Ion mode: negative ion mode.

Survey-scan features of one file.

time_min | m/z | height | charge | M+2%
17.43 | 925.230 | 3.6e1 | - | -
17.53 | 926.222 | 3.1e1 | - | -
17.70 | 520.907 | 4.1e1 | - | -
17.72 | 112.985 | 1.4e2 | - | -
17.72 | 316.951 | 5.9e1 | - | -
17.74 | 248.960 | 8.0e1 | - | -
17.74 | 452.921 | 4.8e1 | - | -
17.82 | 146.898 | 6.0e1 | - | -
17.84 | 140.900 | 3.3e1 | - | -
17.84 | 143.900 | 3.0e1 | - | -
17.87 | 100.967 | 6.6e1 | - | -
17.87 | 132.870 | 3.6e1 | - | -
17.87 | 134.865 | 3.5e1 | - | -
17.89 | 103.920 | 6.4e1 | - | -
17.92 | 218.869 | 5.1e1 | - | -
17.92 | 642.642 | 4.3e1 | - | -
17.92 | 173.870 | 3.8e1 | - | -
17.94 | 146.938 | 1.1e2 | - | -
17.94 | 102.950 | 8.9e1 | - | -
17.94 | 469.778 | 4.5e1 | - | -
17.94 | 263.864 | 4.4e1 | - | -
17.94 | 537.712 | 3.5e1 | - | -
17.94 | 716.609 | 3.4e1 | - | -
17.96 | 352.852 | 1.5e2 | - | -
17.96 | 307.854 | 1.1e2 | - | -
17.96 | 395.778 | 4.0e1 | - | -
17.96 | 274.855 | 3.1e1 | - | -
17.96 | 543.711 | 3.0e1 | - | -
17.97 | 570.701 | 7.7e1 | - | -
17.97 | 658.627 | 3.2e1 | - | -
17.97 | 646.620 | 3.1e1 | - | -
17.99 | 190.928 | 8.6e1 | - | -
17.99 | 336.856 | 5.0e1 | - | -
17.99 | 539.707 | 4.1e1 | - | -
17.99 | 611.648 | 4.0e1 | - | -
17.99 | 263.868 | 3.2e1 | - | -
18.01 | 496.705 | 4.4e1 | - | -
18.01 | 498.718 | 3.5e1 | - | -
18.01 | 640.630 | 3.0e1 | - | -
18.01 | 757.541 | 2.9e1 | - | -
